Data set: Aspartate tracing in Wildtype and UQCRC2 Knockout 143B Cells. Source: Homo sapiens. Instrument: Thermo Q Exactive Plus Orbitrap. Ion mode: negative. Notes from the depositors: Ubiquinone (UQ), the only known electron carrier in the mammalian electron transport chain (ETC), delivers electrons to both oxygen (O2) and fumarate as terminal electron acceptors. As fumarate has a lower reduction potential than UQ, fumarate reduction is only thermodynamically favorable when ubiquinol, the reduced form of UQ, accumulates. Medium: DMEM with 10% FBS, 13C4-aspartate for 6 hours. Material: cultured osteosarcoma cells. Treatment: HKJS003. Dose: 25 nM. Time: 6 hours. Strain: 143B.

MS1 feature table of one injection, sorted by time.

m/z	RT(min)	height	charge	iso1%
127.014	8.58	2.6e4	-	-
434.101	8.59	8.8e4	1	17
453.059	8.59	7.2e4	1	25
469.046	8.59	2.6e4	-	-
123.901	8.60	1.9e5	-	-
265.086	8.60	8.6e4	-	-
241.144	8.60	2.9e4	-	-
187.971	8.60	2.7e4	-	-
262.076	8.61	8.2e4	-	-
434.088	8.61	5.4e4	-	-
433.098	8.61	5.1e4	-	-
406.001	8.61	5.0e4	-	-
632.267	8.61	3.0e4	-	-
328.058	8.63	1.6e5	-	-
158.081	8.63	5.2e4	-	-
108.044	8.63	4.2e4	-	-
211.133	8.63	4.1e4	-	-
142.086	8.63	3.8e4	-	-
167.106	8.63	3.6e4	-	-
328.127	8.63	3.5e4	-	-
170.081	8.63	3.0e4	-	-
328.046	8.63	2.5e4	-	-
614.157	8.63	2.2e5	1	31
635.142	8.63	3.9e4	1	45
131.033	8.65	8.9e4	-	-
243.061	8.65	8.4e4	1	27
214.070	8.65	4.9e4	-	-
186.114	8.65	4.7e4	-	-
305.897	8.65	4.3e4	-	-
153.066	8.65	3.7e4	-	-
613.160	8.66	1.2e5	-	-
329.061	8.66	2.5e4	-	-
134.046	8.68	2.2e5	-	-
104.034	8.68	1.5e5	-	-
71.012	8.68	8.2e4	-	-
310.089	8.68	7.7e4	-	-
158.089	8.68	5.4e4	-	-
175.024	8.68	4.9e4	-	-
156.065	8.68	4.1e4	-	-
306.115	8.68	4.0e4	-	-
170.117	8.68	3.4e4	-	-
167.056	8.68	3.0e4	-	-
165.054	8.68	2.5e4	-	-
344.032	8.68	3.1e4	-	-
152.533	8.70	2.3e5	-	-
76.519	8.70	1.1e5	-	-
796.226	8.70	8.0e4	1	68
275.099	8.70	4.3e4	-	-
197.117	8.70	4.2e4	-	-
99.007	8.70	4.0e4	-	-
274.094	8.70	3.2e4	-	-
184.108	8.70	3.0e4	-	-
228.098	8.70	9.8e4	-	-
260.088	8.70	5.0e4	-	-
242.078	8.70	4.2e4	-	-
273.085	8.70	2.3e4	-	-
80.964	8.72	1.0e5	-	-
311.092	8.72	9.9e4	-	-
177.033	8.72	7.1e4	-	-
157.128	8.72	5.6e4	-	-
141.054	8.72	4.0e4	-	-
159.129	8.72	3.8e4	-	-
99.018	8.72	3.5e4	-	-
77.968	8.72	3.4e4	-	-
262.086	8.72	3.3e4	-	-
255.160	8.72	2.4e4	-	-
361.996	8.73	9.7e4	-	-
673.206	8.73	4.2e4	-	-
489.142	8.75	2.5e5	-	-
273.092	8.75	1.9e5	-	-
143.045	8.75	1.0e5	-	-
160.006	8.75	1.0e5	-	-
210.087	8.75	1.0e5	-	-
83.024	8.75	9.6e4	-	-
120.055	8.75	8.6e4	-	-
184.062	8.75	6.9e4	-	-
95.024	8.75	6.3e4	-	-
123.055	8.75	5.9e4	-	-
179.045	8.75	5.8e4	-	-
255.246	8.75	5.0e4	-	-
306.255	8.75	4.9e4	-	-
135.055	8.75	4.7e4	-	-
127.013	8.75	4.4e4	-	-
151.075	8.75	4.4e4	-	-
363.991	8.75	4.2e4	-	-
401.100	8.75	3.9e4	-	-
184.097	8.75	3.6e4	-	-
152.070	8.75	2.8e4	-	-
362.993	8.75	2.6e4	-	-
306.052	8.75	1.6e5	-	-
306.105	8.75	6.5e4	-	-
345.087	8.75	4.0e4	-	-
445.090	8.75	3.7e4	-	-
427.124	8.77	9.3e4	-	-
215.051	8.77	8.4e4	-	-
98.972	8.77	7.1e4	-	-
672.208	8.77	5.7e4	-	-
855.273	8.77	5.7e4	1	50
151.039	8.77	5.6e4	-	-
311.081	8.77	4.5e4	-	-
286.060	8.77	3.9e4	-	-
229.067	8.77	3.6e4	-	-
979.290	8.77	3.5e4	-	-
349.119	8.77	3.4e4	-	-
548.190	8.78	1.5e5	-	-
584.167	8.78	4.0e4	-	-
310.077	8.78	2.9e4	-	-
151.061	8.79	9.6e4	-	-
243.075	8.79	9.2e4	-	-
200.068	8.79	8.9e4	-	-
123.992	8.79	8.1e4	-	-
226.048	8.79	6.6e4	-	-
167.034	8.79	5.6e4	-	-
127.896	8.79	5.4e4	-	-
490.145	8.79	5.3e4	-	-
306.133	8.79	5.2e4	-	-
150.058	8.79	5.0e4	-	-
221.117	8.79	3.7e4	-	-
287.101	8.79	3.6e4	-	-
137.023	8.79	3.3e4	-	-
304.115	8.79	3.1e4	-	-
170.081	8.79	3.1e4	-	-
282.244	8.79	2.8e4	-	-
365.124	8.80	5.2e4	-	-
306.023	8.80	4.7e4	-	-
146.063	8.82	1.2e5	-	-
96.971	8.82	6.3e4	-	-
72.008	8.82	4.8e4	-	-
174.946	8.82	4.6e4	-	-
127.039	8.82	4.0e4	-	-
166.026	8.82	3.6e4	-	-
397.113	8.82	3.5e4	-	-
337.093	8.82	3.3e4	-	-
549.193	8.82	2.9e4	-	-
234.157	8.82	2.5e4	-	-
154.026	8.84	1.6e5	-	-
146.102	8.84	1.3e5	-	-
125.899	8.84	1.2e5	-	-
91.049	8.84	1.2e5	-	-
174.113	8.84	5.9e4	-	-
200.173	8.84	5.5e4	-	-
293.098	8.84	4.4e4	-	-
246.063	8.84	4.0e4	-	-
246.056	8.84	2.9e4	-	-
105.065	8.87	2.5e5	-	-
174.031	8.87	2.5e5	-	-
129.018	8.87	2.0e5	-	-
695.243	8.87	1.5e5	1	29
468.128	8.87	8.0e4	1	23
129.031	8.87	6.9e4	-	-
132.055	8.87	5.4e4	-	-
100.039	8.87	5.0e4	-	-
138.979	8.87	4.3e4	-	-
144.073	8.87	4.1e4	-	-
183.065	8.87	3.7e4	-	-
227.071	8.87	2.7e4	-	-
237.941	8.87	2.6e4	-	-
659.230	8.87	8.8e4	1	28
71.012	8.89	7.7e4	-	-
140.070	8.89	5.6e4	-	-
142.086	8.89	4.6e4	-	-
97.148	8.89	3.9e4	-	-
110.984	8.89	3.8e4	-	-
229.144	8.89	2.7e4	-	-
681.211	8.89	2.6e4	-	-
255.250	8.89	2.5e4	-	-
512.177	8.89	3.3e4	-	-
151.061	8.91	1.8e5	-	-
842.296	8.91	5.8e4	-	-
115.022	8.91	5.3e4	-	-
351.093	8.91	4.8e4	-	-
184.000	8.91	4.6e4	-	-
878.309	8.91	4.1e4	-	-
84.008	8.91	3.8e4	-	-
351.013	8.91	3.5e4	-	-
357.154	8.91	2.3e4	-	-
168.027	8.94	2.4e5	-	-
131.053	8.94	1.9e5	-	-
146.102	8.94	1.3e5	-	-
125.898	8.94	1.0e5	-	-
146.034	8.94	9.5e4	-	-
157.129	8.94	7.2e4	-	-
126.055	8.94	3.7e4	-	-
128.081	8.94	3.2e4	-	-
317.065	8.94	2.5e4	-	-
175.037	8.96	1.4e5	-	-
343.090	8.96	1.2e5	-	-
179.056	8.96	1.1e5	-	-
349.018	8.96	1.0e5	-	-
130.040	8.96	1.0e5	-	-
186.025	8.96	9.5e4	-	-
150.058	8.96	8.1e4	-	-
146.032	8.96	6.5e4	-	-
160.042	8.96	6.3e4	-	-
331.054	8.96	5.9e4	-	-
167.106	8.96	5.4e4	-	-
211.133	8.96	4.7e4	-	-
108.020	8.96	4.6e4	-	-
84.044	8.96	2.9e4	-	-
237.133	8.96	2.7e4	-	-
